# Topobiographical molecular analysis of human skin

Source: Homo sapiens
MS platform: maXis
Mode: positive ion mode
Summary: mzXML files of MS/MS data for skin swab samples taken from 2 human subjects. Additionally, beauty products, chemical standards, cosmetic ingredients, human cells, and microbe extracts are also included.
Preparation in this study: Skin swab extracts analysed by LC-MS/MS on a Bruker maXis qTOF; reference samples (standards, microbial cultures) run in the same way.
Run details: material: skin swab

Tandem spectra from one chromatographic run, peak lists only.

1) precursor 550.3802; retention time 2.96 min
548.2703, 9.7 / 517.1069, 8.1 / 507.8937, 7.6 / 498.2823, 8.1 / 497.2758, 44.0 / 451.3662, 7.6 / 421.1832, 10.5 / 419.6803, 7.6 / 321.1361, 12.2 / 309.1661, 14.6 / 307.1506, 7.8 / 307.1101, 11.9 / 305.1410, 9.5 / 291.1249, 9.2 / 289.1402, 10.8 / 286.1321, 30.8 / 285.1311, 100.0 / 269.0911, 10.3 / 268.1570, 12.2 / 267.1564, 39.7 / 247.0861, 8.9 / 245.0512, 8.9 / 239.0845, 11.6 / 235.1036, 10.5 / 231.0836, 14.6 / 191.0727, 15.4 / 177.0506, 7.3 / 147.0487, 21.6

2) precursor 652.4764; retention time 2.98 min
637.3922, 12.1 / 636.3903, 36.9 / 635.3851, 100.0 / 591.3582, 7.1 / 547.3323, 6.4 / 459.2763, 7.2 / 441.2720, 4.9 / 440.1089, 4.4 / 393.1876, 5.3 / 383.1986, 4.7 / 367.2169, 5.5 / 365.1870, 5.9 / 365.1353, 6.1 / 353.2143, 5.2 / 339.1113, 6.8 / 338.1060, 18.2 / 337.1039, 45.3 / 335.2119, 4.3 / 309.1867, 20.1 / 307.8553, 4.3 / 283.1578, 4.3 / 221.1398, 10.8 / 219.1251, 6.4 / 177.1119, 29.6 / 175.0984, 5.6 / 136.0747, 5.0 / 133.0856, 13.7 / 131.0680, 5.8

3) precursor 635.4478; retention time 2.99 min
593.3685, 17.9 / 547.3510, 15.1 / 542.3138, 12.3 / 518.6274, 12.7 / 503.3180, 16.0 / 468.5451, 12.3 / 441.2509, 12.3 / 384.2254, 16.5 / 353.2044, 15.1 / 349.1599, 17.9 / 348.1093, 12.3 / 319.1031, 11.8 / 309.1899, 22.6 / 295.1487, 31.1 / 293.1368, 17.9 / 291.1207, 22.6 / 265.1634, 18.4 / 228.1469, 11.8 / 221.1381, 46.7 / 214.0968, 12.3 / 211.1716, 12.3 / 210.1673, 14.6 / 195.0578, 12.7 / 177.1140, 51.4 / 149.0624, 13.2 / 133.0858, 100.0 / 119.0736, 15.1 / 117.0933, 18.9

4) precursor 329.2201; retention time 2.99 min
315.1213, 19.8 / 314.2083, 11.9 / 313.1993, 23.4 / 313.1441, 13.5 / 312.1300, 39.3 / 311.1281, 100.0 / 309.2060, 15.5 / 295.1913, 15.5 / 275.1057, 12.3 / 265.1659, 11.5 / 259.1143, 11.9 / 242.0907, 11.9 / 241.0860, 12.3 / 237.0909, 71.4 / 233.1501, 11.5 / 225.0852, 11.5 / 223.0709, 14.3 / 219.0772, 26.2 / 211.0742, 25.0 / 209.1540, 17.5 / 203.1424, 10.7 / 199.0774, 24.2 / 195.0800, 17.9 / 173.0916, 10.7 / 149.0589, 82.5 / 144.0838, 12.7 / 139.0782, 16.3 / 137.0612, 17.5

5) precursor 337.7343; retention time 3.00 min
336.1871, 45.9 / 335.1819, 100.0 / 318.7039, 42.6 / 318.2072, 45.9 / 294.1484, 41.0 / 285.1615, 41.0 / 277.1409, 91.8 / 265.1465, 39.3 / 265.0655, 37.7 / 262.1217, 45.9 / 252.1213, 37.7 / 245.1026, 47.5 / 243.1394, 42.6 / 241.1285, 44.3 / 232.1267, 44.3 / 199.1301, 39.3 / 197.0873, 41.0 / 191.0660, 36.1 / 188.1013, 44.3 / 185.1178, 37.7 / 183.0745, 52.4 / 157.0422, 36.1 / 152.1134, 44.3 / 150.0631, 39.3 / 149.0540, 42.6 / 143.1118, 42.6 / 111.0791, 37.7 / 98.9711, 39.3

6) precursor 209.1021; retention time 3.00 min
194.0575, 4.2 / 192.0739, 5.5 / 191.0708, 38.7 / 181.0853, 12.5 / 178.0602, 6.9 / 177.0554, 100.0 / 176.0439, 3.0 / 167.0659, 3.6 / 166.0591, 5.0 / 164.0462, 5.7 / 162.0312, 2.8 / 153.0555, 8.3 / 151.1120, 2.6 / 149.0599, 30.1 / 148.0517, 4.1 / 147.0443, 5.7 / 145.0284, 17.0 / 133.0255, 3.0 / 131.0491, 3.9 / 125.0592, 3.2 / 123.0456, 2.6 / 121.0658, 9.7 / 118.0455, 2.8 / 117.0678, 3.1 / 107.0481, 2.6 / 105.0338, 7.1 / 103.0548, 6.2 / 91.0539, 3.0

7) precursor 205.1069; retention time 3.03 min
191.0645, 25.6 / 190.0632, 31.9 / 184.0859, 9.3 / 174.0637, 21.6 / 173.1725, 7.6 / 173.0591, 100.0 / 172.0780, 8.6 / 171.0598, 9.0 / 161.0613, 11.6 / 157.0354, 7.6 / 155.0597, 26.6 / 147.0428, 18.9 / 146.0656, 18.6 / 145.0654, 58.5 / 143.0513, 7.3 / 141.0735, 8.6 / 139.0031, 8.0 / 132.0576, 7.3 / 131.0429, 7.6 / 130.0380, 8.0 / 129.0499, 10.0 / 127.0558, 13.6 / 124.0669, 7.6 / 118.0723, 7.6 / 117.0686, 34.2 / 115.0546, 65.4 / 102.0454, 16.9 / 101.0407, 17.6

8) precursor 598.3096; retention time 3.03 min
519.6737, 8.3 / 519.1708, 6.6 / 402.1609, 11.7 / 401.1590, 45.2 / 383.1523, 11.9 / 371.1499, 7.8 / 339.1231, 8.7 / 330.1115, 5.8 / 315.0888, 9.4 / 309.1609, 5.8 / 266.1092, 22.3 / 265.1071, 100.0 / 247.0955, 9.5 / 236.0996, 6.6 / 235.0981, 34.7 / 223.0985, 8.1 / 219.1034, 9.5 / 217.0854, 23.9 / 206.0869, 10.4 / 205.0851, 57.8 / 203.0737, 8.1 / 202.0627, 5.7 / 190.0614, 21.2 / 180.0864, 17.5 / 173.0600, 13.2 / 167.0715, 30.0 / 147.0446, 6.1 / 145.0642, 8.8

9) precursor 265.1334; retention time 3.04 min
263.1238, 28.7 / 263.0789, 10.7 / 249.1463, 11.8 / 231.1446, 7.8 / 229.1400, 7.0 / 218.0913, 6.6 / 217.0848, 14.3 / 209.1178, 35.1 / 206.0882, 11.4 / 205.0854, 100.0 / 203.0672, 14.1 / 191.0657, 7.8 / 190.0627, 29.5 / 189.1306, 8.3 / 189.0924, 7.6 / 174.0601, 9.1 / 173.0605, 87.8 / 156.0551, 11.6 / 147.0440, 13.6 / 145.0648, 18.4 / 144.0579, 8.5 / 128.0604, 14.9 / 127.0519, 8.3 / 125.0589, 13.8 / 117.0687, 7.8 / 115.0540, 21.7 / 103.0496, 7.2 / 102.0458, 7.0

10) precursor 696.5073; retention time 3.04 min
681.4200, 12.7 / 681.4049, 11.8 / 680.4116, 35.5 / 679.4130, 100.0 / 635.3772, 9.2 / 600.7004, 6.8 / 553.8098, 7.3 / 532.6846, 6.1 / 415.2565, 6.6 / 409.2247, 6.6 / 393.1847, 6.8 / 379.1767, 8.5 / 355.1965, 8.9 / 351.1705, 6.1 / 323.1476, 12.0 / 309.1906, 8.5 / 275.1222, 6.6 / 265.1649, 8.0 / 221.1372, 8.7 / 209.0533, 6.1 / 205.0909, 9.9 / 188.0767, 6.4 / 177.1084, 10.6 / 175.0931, 8.2 / 143.0831, 6.8 / 138.0601, 6.4 / 135.0838, 6.6 / 133.0869, 19.3

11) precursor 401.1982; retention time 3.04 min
399.1912, 14.5 / 384.1611, 10.2 / 383.1568, 19.9 / 381.1914, 4.6 / 371.1451, 7.1 / 351.1197, 4.6 / 339.1827, 4.2 / 331.1126, 6.6 / 330.1117, 10.0 / 291.1026, 4.1 / 275.0760, 4.2 / 272.1509, 7.4 / 265.0815, 5.4 / 263.0757, 7.3 / 247.0945, 6.1 / 239.0858, 4.9 / 232.1462, 4.0 / 219.1022, 5.0 / 217.0844, 9.8 / 212.0958, 21.8 / 211.0946, 100.0 / 205.0859, 4.1 / 205.0641, 4.8 / 189.0432, 4.9 / 167.0749, 6.1 / 163.0380, 7.0 / 129.0703, 6.7 / 116.0599, 5.2

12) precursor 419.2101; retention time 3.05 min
401.1672, 39.4 / 384.1491, 19.7 / 383.1524, 27.8 / 371.1444, 10.7 / 370.1361, 9.7 / 331.1178, 21.4 / 330.1078, 23.8 / 307.0940, 14.3 / 265.1050, 26.8 / 248.0880, 10.0 / 247.0966, 20.7 / 247.0749, 13.1 / 236.1039, 10.0 / 235.0957, 32.5 / 233.0755, 15.4 / 218.0895, 21.6 / 217.0860, 56.5 / 206.0892, 10.2 / 205.0853, 100.0 / 203.0837, 10.2 / 190.0640, 13.1 / 173.0595, 27.8 / 167.0711, 29.2 / 156.0557, 21.1 / 146.0684, 9.5 / 145.0659, 15.4 / 117.0690, 20.4 / 107.0449, 10.2

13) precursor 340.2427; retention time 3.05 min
338.1947, 9.0 / 338.1686, 7.1 / 338.1077, 29.2 / 324.2325, 6.4 / 323.1808, 11.1 / 321.1756, 13.3 / 321.1241, 9.5 / 296.1920, 6.4 / 288.1370, 6.9 / 287.1794, 6.6 / 243.1465, 9.2 / 221.1402, 17.8 / 212.1288, 5.9 / 211.1137, 6.6 / 205.1279, 5.9 / 199.1267, 14.2 / 193.0276, 6.9 / 181.0475, 10.2 / 177.1096, 18.0 / 167.0685, 6.6 / 164.1085, 6.4 / 164.0754, 9.2 / 163.0749, 100.0 / 162.1228, 5.7 / 155.0983, 8.1 / 133.0863, 16.6 / 131.0716, 5.9 / 105.0337, 18.2

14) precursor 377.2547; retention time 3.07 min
325.1605, 7.3 / 296.1225, 7.3 / 288.1720, 7.3 / 247.1268, 9.1 / 247.0848, 9.1 / 215.0307, 11.4 / 213.1755, 12.9 / 212.1748, 17.3 / 211.1635, 11.1 / 190.1143, 12.6 / 189.1115, 84.2 / 186.1214, 7.0 / 183.0643, 7.0 / 181.0506, 7.0 / 179.0715, 16.1 / 172.1046, 20.5 / 171.1009, 100.0 / 161.0614, 7.3 / 155.0676, 8.8 / 149.0589, 7.0 / 143.1093, 7.9 / 136.1181, 9.7 / 135.0824, 8.2 / 133.0691, 7.3 / 125.0937, 12.9 / 115.0619, 7.9 / 98.1067, 7.6 / 94.0688, 7.0

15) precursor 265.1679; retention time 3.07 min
263.1618, 10.9 / 263.1233, 8.8 / 249.1477, 21.2 / 231.1355, 10.9 / 210.1181, 9.1 / 209.1156, 100.0 / 207.1361, 7.9 / 205.0844, 42.1 / 204.0718, 9.1 / 203.0746, 17.6 / 202.0980, 7.9 / 191.1039, 16.7 / 190.0631, 26.7 / 179.0855, 8.2 / 174.0633, 10.9 / 173.0600, 35.8 / 155.1097, 8.2 / 147.0413, 11.8 / 145.0623, 11.2 / 139.1145, 9.4 / 128.0638, 10.0 / 127.0746, 7.6 / 125.0922, 12.4 / 121.1027, 15.8 / 115.0502, 17.9 / 109.0653, 8.5 / 103.0512, 8.8 / 102.0505, 7.9

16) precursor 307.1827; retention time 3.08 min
305.1396, 100.0 / 289.1428, 36.4 / 287.1086, 36.4 / 273.0387, 43.7 / 263.0785, 43.7 / 252.1734, 67.3 / 249.1060, 41.8 / 247.0814, 36.4 / 237.1653, 43.7 / 229.1213, 38.2 / 229.0366, 40.0 / 228.1018, 38.2 / 227.0401, 38.2 / 221.1136, 49.1 / 221.0763, 36.4 / 219.0148, 40.0 / 215.0912, 40.0 / 205.0555, 45.5 / 189.0896, 43.7 / 184.0954, 49.1 / 165.0982, 50.9 / 159.1144, 41.8 / 159.0868, 43.7 / 143.1046, 38.2 / 125.0970, 41.8 / 124.0847, 36.4 / 117.0537, 34.6 / 98.9790, 52.7

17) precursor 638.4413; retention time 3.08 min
587.3362, 17.3 / 586.3326, 51.6 / 585.3315, 100.0 / 543.2841, 15.0 / 467.1387, 9.1 / 395.2077, 12.7 / 382.1936, 9.1 / 367.1828, 13.1 / 353.1909, 12.1 / 351.1811, 13.1 / 337.1077, 12.1 / 325.1545, 10.1 / 324.1860, 10.5 / 323.1497, 25.2 / 321.1718, 11.8 / 297.1308, 12.1 / 290.1824, 8.5 / 279.1277, 22.9 / 277.1522, 27.4 / 235.1020, 22.2 / 191.0728, 17.0 / 148.0498, 12.1 / 147.0473, 61.7 / 119.0169, 13.7 / 117.0903, 12.1 / 103.0205, 21.2 / 101.0046, 8.8 / 100.0321, 8.8

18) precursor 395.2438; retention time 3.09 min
393.1944, 100.0 / 393.1581, 44.9 / 379.3267, 44.9 / 379.2202, 57.2 / 377.1150, 47.0 / 365.2563, 49.0 / 359.2182, 47.0 / 350.1486, 42.9 / 334.1813, 61.3 / 323.1165, 42.9 / 314.1381, 42.9 / 270.1064, 63.3 / 255.1165, 40.8 / 246.9299, 44.9 / 233.0744, 40.8 / 227.0580, 44.9 / 221.1147, 89.8 / 219.0707, 42.9 / 215.1423, 47.0 / 213.1407, 53.1 / 212.1665, 44.9 / 210.1038, 40.8 / 199.0907, 42.9 / 179.1094, 40.8 / 155.1122, 47.0 / 153.0909, 40.8 / 151.0681, 40.8 / 134.0874, 49.0

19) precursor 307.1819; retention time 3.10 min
305.1349, 100.0 / 297.0915, 23.8 / 296.0677, 23.8 / 291.1790, 24.8 / 289.1379, 29.7 / 271.2054, 24.8 / 252.1749, 20.8 / 249.1499, 22.8 / 247.1987, 27.7 / 247.1674, 21.8 / 245.1959, 25.7 / 244.8536, 22.8 / 230.1331, 25.7 / 223.1089, 21.8 / 221.0231, 28.7 / 215.0957, 22.8 / 211.0270, 23.8 / 190.0916, 23.8 / 179.2159, 27.7 / 143.0903, 22.8 / 117.0688, 24.8 / 111.0832, 25.7 / 109.1035, 42.6 / 107.0491, 23.8 / 103.0532, 20.8 / 99.0403, 24.8 / 96.0576, 23.8 / 93.0745, 24.8

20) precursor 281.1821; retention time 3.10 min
279.1609, 17.5 / 279.1145, 12.7 / 268.0945, 31.3 / 259.0956, 9.7 / 244.1106, 10.1 / 216.1057, 11.6 / 211.0357, 10.1 / 188.1148, 23.9 / 187.1107, 88.0 / 185.1625, 9.7 / 185.0471, 25.0 / 183.1029, 19.8 / 180.0739, 10.1 / 164.1162, 9.3 / 158.9928, 15.7 / 157.1044, 11.2 / 148.0830, 26.1 / 147.0806, 46.6 / 143.0832, 11.9 / 134.0677, 10.1 / 133.0645, 68.3 / 131.0482, 11.2 / 127.0522, 9.3 / 121.0626, 31.0 / 117.0673, 12.7 / 115.0524, 9.7 / 107.0487, 100.0 / 99.0423, 15.7

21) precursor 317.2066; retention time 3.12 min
315.1756, 6.4 / 298.1477, 6.7 / 281.1589, 12.0 / 263.1598, 13.9 / 237.1498, 7.2 / 237.0909, 6.4 / 227.0968, 6.4 / 221.1076, 6.7 / 220.1139, 10.7 / 202.0951, 7.7 / 191.1125, 6.4 / 187.1106, 21.9 / 176.1170, 18.4 / 165.1237, 6.4 / 155.1033, 6.7 / 150.0621, 18.4 / 149.0585, 90.4 / 140.1210, 6.7 / 135.0791, 7.5 / 133.0645, 24.8 / 128.0648, 8.8 / 124.0824, 6.1 / 120.0736, 6.4 / 111.0769, 6.4 / 108.0496, 7.7 / 107.0497, 100.0 / 105.0717, 10.7 / 105.0318, 29.1

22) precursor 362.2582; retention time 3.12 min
362.2548, 22.5 / 360.2217, 6.1 / 347.1747, 5.9 / 345.1587, 12.0 / 344.2458, 9.3 / 344.1519, 10.3 / 343.2060, 7.8 / 343.1552, 10.8 / 336.7191, 6.6 / 329.1627, 7.1 / 327.2200, 14.7 / 326.2349, 14.7 / 325.2011, 7.6 / 308.2213, 25.4 / 291.2060, 5.9 / 281.1333, 6.1 / 270.1225, 7.6 / 243.1050, 6.4 / 223.0731, 5.9 / 167.0664, 7.6 / 164.0785, 21.3 / 163.1090, 9.8 / 163.0753, 100.0 / 146.0953, 6.4 / 123.0459, 6.1 / 110.1046, 6.4 / 107.0886, 6.1 / 105.0332, 32.3

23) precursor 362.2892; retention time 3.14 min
350.1224, 6.5 / 329.1039, 6.8 / 328.0959, 6.8 / 327.1638, 7.3 / 326.2335, 39.8 / 308.2209, 10.2 / 291.2094, 6.5 / 289.1671, 9.7 / 271.0546, 6.8 / 269.2149, 8.6 / 251.2027, 28.8 / 250.1016, 6.3 / 232.0825, 6.3 / 228.9914, 6.5 / 223.1411, 6.0 / 211.1020, 6.8 / 204.0642, 7.3 / 182.1125, 6.3 / 167.0700, 7.1 / 165.0824, 6.3 / 164.0811, 26.4 / 163.0747, 100.0 / 129.0680, 6.3 / 119.0866, 6.5 / 107.0840, 6.0 / 106.0393, 6.8 / 105.0711, 6.0 / 105.0337, 44.0

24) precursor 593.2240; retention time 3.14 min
575.1558, 12.0 / 472.1623, 12.3 / 462.1885, 9.2 / 442.1190, 28.8 / 441.1164, 100.0 / 433.2410, 9.9 / 423.1078, 13.7 / 408.7591, 9.6 / 365.1383, 13.4 / 351.1772, 10.6 / 308.1527, 14.4 / 307.1502, 30.8 / 304.0920, 14.4 / 303.1394, 9.6 / 303.0884, 44.9 / 301.0717, 15.1 / 291.0894, 9.6 / 290.0717, 11.0 / 289.0702, 29.4 / 281.1364, 18.8 / 193.0519, 12.3 / 189.0495, 13.7 / 152.0422, 12.0 / 151.0376, 32.2 / 147.0397, 12.7 / 143.0712, 9.9 / 139.0384, 40.7 / 123.0444, 32.9

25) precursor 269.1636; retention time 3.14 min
267.1574, 100.0 / 267.1235, 18.1 / 251.2370, 7.8 / 250.1533, 10.0 / 249.1481, 38.8 / 248.2562, 7.8 / 247.1141, 8.7 / 239.0936, 8.7 / 235.1294, 9.1 / 233.1863, 7.4 / 233.1560, 7.8 / 231.1374, 13.9 / 223.1295, 9.7 / 212.1432, 7.4 / 210.1234, 26.9 / 209.1175, 47.9 / 208.0827, 7.8 / 207.1346, 22.0 / 191.1006, 9.7 / 174.9983, 8.7 / 171.0835, 8.4 / 138.0624, 8.4 / 131.0814, 8.1 / 119.0887, 7.8 / 115.0469, 8.1 / 107.0860, 15.5 / 99.0433, 12.3 / 92.0606, 7.8

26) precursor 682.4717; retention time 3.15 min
632.3495, 8.7 / 630.3602, 15.9 / 629.3569, 32.6 / 612.1354, 8.0 / 587.3041, 12.3 / 523.2646, 10.8 / 406.1707, 8.5 / 367.2003, 12.3 / 366.1404, 43.2 / 365.1898, 13.9 / 365.1354, 100.0 / 351.1482, 9.3 / 341.1940, 18.2 / 341.1602, 13.1 / 339.1120, 8.7 / 338.1083, 16.7 / 337.1061, 70.5 / 325.1581, 8.0 / 323.1535, 11.6 / 311.1792, 8.7 / 279.1209, 8.7 / 277.1473, 11.1 / 275.0919, 11.8 / 235.0994, 12.3 / 191.0754, 16.7 / 147.0469, 30.3 / 145.0667, 8.7 / 121.0319, 8.2

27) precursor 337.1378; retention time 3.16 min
335.1863, 60.6 / 320.2175, 18.0 / 312.0694, 22.1 / 298.1409, 18.8 / 290.0774, 23.8 / 284.1542, 24.6 / 283.1526, 100.0 / 280.1575, 18.8 / 258.1932, 19.7 / 249.1373, 24.6 / 227.1259, 41.0 / 211.1008, 23.8 / 211.0776, 22.9 / 210.1182, 18.0 / 209.1117, 32.0 / 197.0062, 18.0 / 193.0994, 18.0 / 191.0802, 21.3 / 188.9802, 17.2 / 179.1067, 20.5 / 179.0721, 17.2 / 165.0931, 18.0 / 149.0636, 18.0 / 147.1160, 17.2 / 145.0662, 18.0 / 137.0574, 17.2 / 120.0789, 17.2 / 111.0434, 23.8

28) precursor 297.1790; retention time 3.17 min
295.1477, 6.2 / 289.0708, 6.1 / 279.1346, 5.1 / 277.1838, 10.3 / 267.0870, 8.8 / 263.2009, 5.2 / 261.1427, 7.4 / 259.1684, 7.7 / 257.2469, 12.3 / 201.1305, 5.9 / 191.1483, 7.1 / 191.1076, 16.8 / 183.1000, 6.2 / 175.1124, 6.2 / 165.1273, 6.6 / 165.0930, 6.9 / 163.1461, 6.1 / 155.1033, 5.1 / 153.0891, 5.6 / 134.0674, 12.3 / 133.0648, 100.0 / 125.0974, 4.9 / 119.0865, 4.9 / 108.0516, 5.2 / 107.0492, 29.0 / 105.0688, 11.3 / 103.0539, 6.6 / 99.0422, 6.2

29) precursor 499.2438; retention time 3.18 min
497.1785, 21.2 / 496.6868, 18.3 / 496.1942, 20.4 / 461.2486, 18.3 / 398.1566, 19.0 / 380.1517, 17.5 / 371.1005, 21.2 / 359.2282, 21.9 / 345.1292, 18.3 / 344.1032, 19.0 / 343.0987, 29.9 / 341.1387, 21.2 / 337.1059, 46.0 / 299.0926, 20.4 / 267.1442, 18.3 / 266.0664, 19.0 / 251.0678, 17.5 / 249.0682, 19.0 / 247.0684, 18.3 / 241.1437, 23.4 / 199.0569, 16.8 / 183.0555, 17.5 / 182.0508, 16.8 / 181.0475, 100.0 / 147.0435, 18.3 / 144.0455, 19.7 / 139.0546, 17.5 / 133.0722, 17.5

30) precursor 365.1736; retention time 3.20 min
363.1839, 31.3 / 352.2350, 22.3 / 349.1687, 24.1 / 313.1778, 23.2 / 299.0927, 20.5 / 278.0948, 21.4 / 263.1122, 29.5 / 250.1582, 25.9 / 243.1037, 51.8 / 227.1652, 20.5 / 213.1138, 40.2 / 212.1114, 22.3 / 209.1214, 23.2 / 197.0983, 25.0 / 193.1133, 22.3 / 185.1128, 20.5 / 183.1013, 37.5 / 171.0547, 22.3 / 163.0750, 61.6 / 160.0914, 22.3 / 139.0641, 20.5 / 137.0588, 100.0 / 133.0652, 42.8 / 127.0365, 21.4 / 122.0358, 73.2 / 119.0519, 42.8 / 108.0821, 23.2 / 106.0373, 45.5
